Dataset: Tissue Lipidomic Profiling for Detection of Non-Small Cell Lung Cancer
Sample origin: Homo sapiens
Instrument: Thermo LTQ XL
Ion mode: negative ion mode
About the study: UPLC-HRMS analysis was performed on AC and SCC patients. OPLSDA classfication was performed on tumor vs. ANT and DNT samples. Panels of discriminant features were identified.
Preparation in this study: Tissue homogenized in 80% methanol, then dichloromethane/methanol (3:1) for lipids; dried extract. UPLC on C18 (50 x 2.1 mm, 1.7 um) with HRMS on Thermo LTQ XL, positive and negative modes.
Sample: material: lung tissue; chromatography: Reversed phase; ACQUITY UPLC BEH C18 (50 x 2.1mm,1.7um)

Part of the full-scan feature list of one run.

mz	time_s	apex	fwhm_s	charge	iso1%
231.9989	330	7.8e4	27	-	-
157.0138	330	5.2e4	26	-	-
142.0494	330	4.8e4	26	-	-
902.5289	330	4.3e4	6	-	-
889.5645	330	4.2e4	12	-	-
226.0355	330	3.4e4	14	-	-
214.8453	330	3.2e4	11	-	-
186.0125	330	3.1e4	9	-	-
163.9067	330	2.8e4	9	-	-
170.0447	330	2.7e4	9	-	-
808.5487	331	1.8e5	17	1	68
893.6083	331	8.7e4	13	-	-
107.0234	331	6.0e4	28	-	-
210.8474	331	5.9e4	19	-	-
239.0156	331	4.0e4	9	-	-
792.5522	331	3.5e4	9	-	-
143.0341	331	3.3e4	19	-	-
193.0856	331	3.0e4	16	-	-
922.5440	331	2.8e4	7	-	-
814.5617	332	2.2e5	15	-	-
180.8581	332	1.2e5	20	-	-
123.9004	332	9.3e4	21	-	-
397.3676	332	6.8e4	12	-	-
735.5617	332	4.5e4	11	-	-
159.9742	332	3.0e4	12	-	-
136.9977	333	3.7e5	11	-	-
902.5901	333	3.0e5	13	1	56
776.5204	333	8.4e4	8	1	48
215.0195	333	8.3e4	19	-	-
815.4863	333	6.8e4	11	-	-
201.1119	333	4.2e4	28	-	-
145.0140	333	3.7e4	22	-	-
841.5313	333	3.5e4	7	-	-
201.0401	333	3.3e4	7	-	-
191.1064	333	3.3e4	9	-	-
189.0292	333	3.3e4	18	-	-
135.0186	335	6.8e4	7	-	-
209.8487	335	6.1e4	25	-	-
879.5856	335	5.7e4	13	-	-
109.0391	335	3.9e4	15	-	-
842.5318	335	3.5e4	11	-	-
219.0079	335	2.8e4	8	-	-
112.0023	335	2.7e4	9	-	-
145.0855	335	2.7e4	9	-	-
164.0339	335	2.7e4	14	-	-
836.5791	336	3.7e5	21	1	56
745.5516	336	6.9e4	28	-	-
130.0395	336	5.0e4	26	-	-
924.5599	336	3.6e4	7	-	-
338.1966	336	3.4e4	12	-	-
803.5522	336	3.2e4	6	-	-
1068.6671	337	4.2e5	12	1	56
160.0502	337	3.7e4	12	-	-
572.4711	338	3.8e4	6	-	-
532.9242	338	2.7e4	8	-	-
135.0297	339	3.1e5	182	-	-
544.4488	339	3.0e5	9	1	39
794.5557	339	1.6e5	9	-	-
144.0651	340	4.2e4	33	-	-
125.0228	340	4.1e4	13	-	-
738.5390	342	1.4e5	17	-	-
782.5322	342	1.3e5	22	-	-
818.5125	342	1.1e5	8	-	-
215.9927	342	4.1e4	22	-	-
753.5059	343	4.3e5	20	1	53
779.5209	343	3.3e5	14	1	72
766.5010	343	2.1e5	12	1	58
747.6554	343	2.0e5	7	-	-
180.9720	343	4.9e4	24	-	-
303.2323	343	4.6e4	29	-	-
186.8925	344	2.2e5	13	-	-
723.5066	344	1.3e5	16	-	-
703.4898	344	1.0e5	21	-	-
233.1536	344	9.4e4	57	-	-
756.5166	344	7.8e4	13	-	-
508.4714	344	6.7e4	12	-	-
136.0388	344	3.7e4	14	-	-
690.5063	345	1.5e5	9	1	47
897.5475	345	1.5e5	16	-	-
187.1432	345	9.8e4	14	-	-
783.5346	345	6.7e4	12	-	-
747.0067	345	6.1e4	6	-	-
737.5356	346	3.9e5	12	-	-
791.5899	346	3.7e5	13	1	46
732.4952	346	1.3e5	12	-	-
739.5370	346	7.3e4	10	-	-
806.5340	347	1.2e5	14	-	-
748.1157	348	5.4e4	9	-	-
744.4962	350	1.8e5	30	-	-
169.9982	350	1.1e5	12	-	-
367.2634	350	7.6e4	14	-	-
906.6145	351	4.4e5	14	1	64
597.4837	351	3.6e5	7	1	40
534.4875	351	1.6e5	14	-	-
707.4854	351	8.7e4	6	-	-
768.5161	351	8.6e4	45	-	-
766.5372	352	3.9e5	16	-	-
820.5713	352	1.5e5	13	1	60
811.5676	352	1.5e5	26	1	45
193.3844	352	1.1e5	20	-	-
193.6352	352	6.8e4	20	-	-
194.1372	352	5.2e4	23	-	-
269.2114	352	4.5e4	51	-	-
894.5457	353	3.0e5	15	1	48
760.5546	353	7.9e4	15	-	-
126.9034	353	4.2e4	14	-	-
733.5015	354	2.0e5	13	1	34
206.6412	354	1.1e5	10	-	-
794.5321	354	1.0e5	8	-	-
144.0187	354	9.3e4	23	-	-
242.1752	354	8.6e4	19	-	-
535.4909	354	7.0e4	17	-	-
716.5221	355	2.3e5	22	-	-
847.5313	355	2.1e5	8	1	71
767.5409	355	1.7e5	13	-	-
773.4705	355	1.3e5	13	-	-
852.5392	355	1.1e5	6	-	-
135.0013	355	6.6e4	40	-	-
103.0384	357	7.3e4	12	-	-
171.0649	357	6.4e4	63	-	-
206.8919	357	5.4e4	12	-	-
810.5645	358	2.3e5	24	-	-
674.5129	358	7.8e4	10	-	-
117.0176	358	6.7e4	67	-	-
799.5939	358	4.7e4	12	-	-
723.4950	359	4.7e5	12	1	52
755.5217	359	4.3e5	13	1	45
792.5497	359	1.4e5	13	-	-
673.4799	359	8.5e4	24	-	-
215.0196	359	7.8e4	47	-	-
920.5617	359	7.5e4	19	-	-
666.0583	359	7.4e4	13	-	-
179.0547	359	7.0e4	9	-	-
181.0703	359	5.5e4	10	-	-
896.5999	359	4.8e4	8	-	-
213.1450	359	3.6e4	6	-	-
779.5525	360	4.1e5	22	-	-
107.0234	360	5.2e4	32	-	-
717.5257	361	9.2e4	25	-	-
221.0236	361	6.7e4	49	-	-
606.5090	361	6.6e4	20	-	-
201.9881	361	6.4e4	75	-	-
248.9724	362	7.3e4	17	-	-
148.0137	362	6.7e4	19	-	-
147.0284	362	5.6e4	24	-	-
113.9872	362	5.1e4	24	-	-
206.0195	362	4.6e4	11	-	-
764.5570	362	4.4e4	7	-	-
182.0175	362	4.2e4	20	-	-
179.0446	362	4.1e4	11	-	-
259.0217	362	3.9e4	9	-	-
236.1042	364	7.1e4	19	-	-
698.9094	364	5.6e4	25	-	-
135.0182	364	5.6e4	13	-	-
700.5274	364	4.5e4	14	-	-
177.0040	365	8.8e4	7	-	-
123.9004	365	7.7e4	17	-	-
794.5588	366	8.6e4	9	-	-
155.0347	366	6.3e4	7	-	-
621.4810	366	4.8e4	11	-	-
185.0805	366	4.2e4	7	-	-
814.5355	367	1.3e5	9	-	-
147.0014	367	7.3e4	87	-	-
303.2321	367	5.2e4	22	-	-
763.5604	367	4.9e4	23	-	-
832.5131	367	4.8e4	7	-	-
860.5795	368	1.2e5	17	1	52
158.0345	368	5.4e4	34	-	-
112.9976	368	3.7e4	11	-	-
151.0384	368	3.3e4	20	-	-
802.4600	369	1.5e5	17	1	36
1179.7350	369	7.5e4	19	1	63
854.5373	369	5.5e4	14	-	-
162.9810	369	4.4e4	16	-	-
208.6333	369	3.6e4	6	-	-
846.5862	372	2.8e5	15	-	-
871.5505	372	1.9e5	12	-	-
200.6412	372	1.7e5	17	-	-
803.4987	372	1.2e5	9	-	-
200.8919	372	8.2e4	18	-	-
134.0344	372	6.0e4	19	-	-
218.0097	372	5.9e4	16	-	-
130.0493	372	4.0e4	15	-	-
708.4961	373	1.9e5	13	1	51
115.0020	373	1.8e5	13	-	-
759.5182	373	1.1e5	27	-	-
271.2272	373	6.7e4	12	-	-
141.0191	373	6.6e4	39	-	-
904.6053	373	6.4e4	9	-	-
137.0340	373	5.1e4	18	-	-
204.0039	373	4.6e4	24	-	-
792.5272	374	2.4e5	15	1	61
908.5650	374	1.0e5	10	-	-
774.5884	374	9.2e4	8	1	54
819.5468	374	7.9e4	24	-	-
662.4753	374	7.2e4	8	-	-
175.0246	374	6.0e4	14	-	-
176.9607	374	4.0e4	22	-	-
157.0496	374	3.6e4	12	-	-
847.5888	376	1.1e5	14	-	-
761.5309	376	1.1e5	7	-	-
849.5454	376	7.8e4	12	-	-
783.4999	376	5.8e4	10	-	-
179.0448	376	4.8e4	9	-	-
768.5533	377	2.0e5	18	1	36
812.5490	377	1.5e5	8	1	54
896.5611	377	1.0e5	18	1	67
818.5428	377	9.2e4	16	-	-
180.0300	377	8.3e4	38	-	-
138.0081	377	4.9e4	15	-	-
122.0343	377	3.9e4	24	-	-
725.5107	378	3.4e5	9	1	57
411.3834	378	7.1e4	13	-	-
872.5993	378	6.5e4	31	1	79
207.1452	378	6.3e4	9	-	-
115.0384	378	4.8e4	23	-	-
782.5390	381	8.4e4	36	-	-
873.5483	381	5.9e4	6	-	-
163.0246	381	3.5e4	12	-	-
224.0203	382	1.2e5	25	-	-
222.0145	382	1.1e5	40	-	-
781.5360	382	9.6e4	33	-	-
130.0493	382	7.1e4	8	-	-
269.2117	382	5.1e4	19	-	-
179.0547	382	4.2e4	20	-	-
166.0137	382	3.3e4	10	-	-
164.0087	383	1.5e5	78	-	-
689.5577	383	1.2e5	12	-	-
139.0054	383	8.1e4	29	-	-
862.5945	385	4.3e5	18	1	50
885.4582	385	4.0e5	24	1	58
885.4083	385	1.0e5	15	-	-
204.9557	385	8.4e4	34	-	-
265.1470	385	5.1e4	16	-	-
841.5782	386	1.0e5	10	-	-
213.9882	386	4.4e4	42	-	-
131.0697	386	4.0e4	26	-	-
734.5329	387	1.7e5	15	1	68
132.0187	387	1.0e5	93	-	-
213.0041	387	8.1e4	62	-	-
155.0083	387	6.8e4	97	-	-
885.6402	390	3.7e5	22	-	-
221.3888	390	1.8e5	24	-	-
885.6662	390	1.4e5	16	-	-
221.6396	390	9.6e4	19	-	-
101.0227	390	8.6e4	55	-	-
953.5372	390	7.0e4	22	-	-
142.0494	390	5.4e4	8	-	-
210.0045	391	1.3e5	18	-	-
228.0152	391	7.5e4	24	-	-
904.6039	391	5.9e4	12	-	-
560.4610	391	4.7e4	11	-	-
138.0081	391	3.7e4	10	-	-
152.9925	392	2.0e5	95	-	-
558.4646	392	1.7e5	19	-	-
135.0184	392	7.5e4	32	-	-
158.0808	392	6.9e4	35	-	-
115.0384	392	4.6e4	10	-	-
885.6234	394	1.7e5	10	-	-
636.4805	394	1.3e5	14	-	-
212.0202	394	1.3e5	52	-	-
585.4834	394	1.0e5	11	-	-
235.9250	394	7.0e4	31	-	-
231.9988	394	6.8e4	65	-	-
188.9406	394	5.6e4	19	-	-
157.9981	395	4.5e5	477	-	-
185.9932	395	2.5e5	317	-	-
185.0805	395	4.8e4	20	-	-
169.0855	395	3.9e4	12	-	-
145.0139	395	3.7e4	11	-	-
832.5111	396	6.4e4	49	-	-
236.1043	396	6.3e4	51	-	-
249.9771	398	8.1e4	51	-	-
117.0177	398	4.9e4	41	-	-
187.9405	399	4.2e5	15	-	-
232.9305	399	7.2e4	39	-	-
297.2425	399	4.2e4	29	-	-
764.5502	400	4.5e5	9	-	-
182.0175	400	7.4e4	62	-	-
570.4647	400	6.8e4	25	-	-
673.4796	400	5.2e4	18	-	-
600.5188	400	4.5e4	10	-	-
171.1012	400	3.8e4	13	-	-
791.5661	403	4.4e5	26	1	28
763.5183	403	1.3e5	24	-	-
808.5494	403	8.8e4	26	-	-
161.9930	403	8.0e4	82	-	-
208.0252	403	7.0e4	48	-	-
186.8803	403	4.5e4	12	-	-
121.0027	404	5.1e5	128	-	-
866.5900	404	8.2e4	19	-	-
177.0040	404	6.9e4	29	-	-
204.9879	404	5.3e4	16	-	-
134.0456	404	5.2e4	22	-	-
458.4204	404	4.8e4	45	-	-
234.0144	404	4.5e4	29	-	-
116.9269	404	3.3e4	32	-	-
760.5472	405	2.8e5	25	1	34
736.5488	405	1.8e5	17	1	45
794.5328	405	1.3e5	20	-	-
594.5090	405	1.1e5	12	-	-
159.0015	405	5.2e4	41	-	-
505.3310	405	4.6e4	9	-	-
240.0154	405	4.0e4	24	-	-
798.5364	407	3.2e5	36	-	-
884.5684	407	1.9e5	17	-	-
809.5526	407	7.0e4	10	-	-
122.0343	407	4.0e4	22	-	-
784.5472	408	7.3e4	33	-	-
179.0447	408	4.7e4	25	-	-
230.0308	408	4.1e4	32	-	-
144.0651	408	2.8e4	13	-	-
698.9091	409	6.5e4	24	-	-
238.8907	409	6.2e4	79	-	-
140.0238	409	3.4e4	22	-	-
188.0200	412	8.0e4	64	-	-
897.5781	412	7.8e4	36	-	-
136.8615	412	5.5e4	40	-	-
255.2321	412	4.9e4	33	-	-
138.0082	412	4.4e4	28	-	-
113.0587	412	3.7e4	13	-	-
145.0140	412	3.6e4	21	-	-
133.0126	413	5.1e5	7	-	-
815.5535	413	5.4e4	19	-	-
150.9900	413	3.9e4	28	-	-
221.0303	413	3.0e4	15	-	-
155.0346	413	2.9e4	22	-	-
136.9976	414	2.0e5	41	-	-
930.6212	414	1.5e5	16	-	-
895.5695	414	1.3e5	25	-	-
176.9607	414	6.7e4	18	-	-
223.0097	414	5.6e4	28	-	-
109.9979	414	4.3e4	18	-	-
127.9973	414	4.2e4	17	-	-
180.0035	414	4.1e4	24	-	-
851.6269	414	4.0e4	9	-	-
145.0854	414	4.0e4	19	-	-
127.0384	414	3.9e4	10	-	-
762.5635	416	3.8e5	27	1	58
132.8662	416	1.6e5	33	-	-
111.0071	416	6.9e4	77	-	-
906.5819	416	6.5e4	15	-	-
126.0180	416	5.3e4	12	-	-
209.0092	416	5.2e4	22	-	-
194.0095	416	5.0e4	30	-	-
154.0131	416	4.7e4	16	-	-
864.6090	417	2.7e5	19	1	53
192.0218	417	9.6e4	49	-	-
910.5826	417	8.9e4	15	-	-
176.9927	417	8.6e4	80	-	-
140.0102	417	6.3e4	53	-	-
131.0334	417	6.0e4	18	-	-
135.0013	417	5.3e4	37	-	-
745.5619	417	4.7e4	15	-	-
206.0195	417	4.1e4	22	-	-
163.0246	417	3.8e4	11	-	-
648.4803	417	3.6e4	16	-	-
166.0137	417	3.3e4	25	-	-
196.6333	417	2.9e4	17	-	-
185.0092	418	2.2e5	477	-	-
164.9927	418	1.1e5	68	-	-
179.0084	418	9.6e4	64	-	-
221.1535	418	4.5e4	22	-	-
613.4316	418	3.5e4	10	-	-
121.0391	418	3.3e4	15	-	-
122.0312	418	2.8e4	13	-	-
294.1783	421	7.4e4	52	-	-
789.5363	422	3.2e5	26	-	-
136.9976	422	2.2e5	42	-	-
215.0196	422	6.6e4	32	-	-
158.0345	422	5.4e4	36	-	-
659.4359	422	4.0e4	17	-	-
163.0221	422	3.7e4	12	-	-
207.0035	422	3.6e4	13	-	-
173.0079	423	7.4e4	55	-	-
146.0344	423	6.0e4	42	-	-
101.0227	423	5.9e4	33	-	-
130.0395	423	5.1e4	15	-	-
187.0248	423	4.9e4	40	-	-
150.0011	423	4.8e4	8	-	-
302.0511	423	3.9e4	13	-	-
112.9976	423	3.9e4	15	-	-
125.8986	423	3.2e4	10	-	-
167.0084	423	3.1e4	13	-	-
825.5465	425	1.6e5	36	-	-
904.6052	425	8.0e4	29	1	48
843.5921	425	7.5e4	37	-	-
204.0038	425	7.5e4	64	-	-
809.5522	425	4.4e4	9	-	-
122.0061	425	4.4e4	27	-	-
194.0193	425	4.1e4	22	-	-
142.0394	425	4.1e4	7	-	-
103.0383	426	5.1e4	20	-	-
234.0145	426	4.5e4	18	-	-
163.0386	426	3.2e4	24	-	-
147.0285	426	2.8e4	11	-	-
157.0140	427	5.2e4	52	-	-
152.0086	427	4.9e4	52	-	-
865.5703	427	4.4e4	13	-	-
824.5439	429	3.2e5	41	-	-
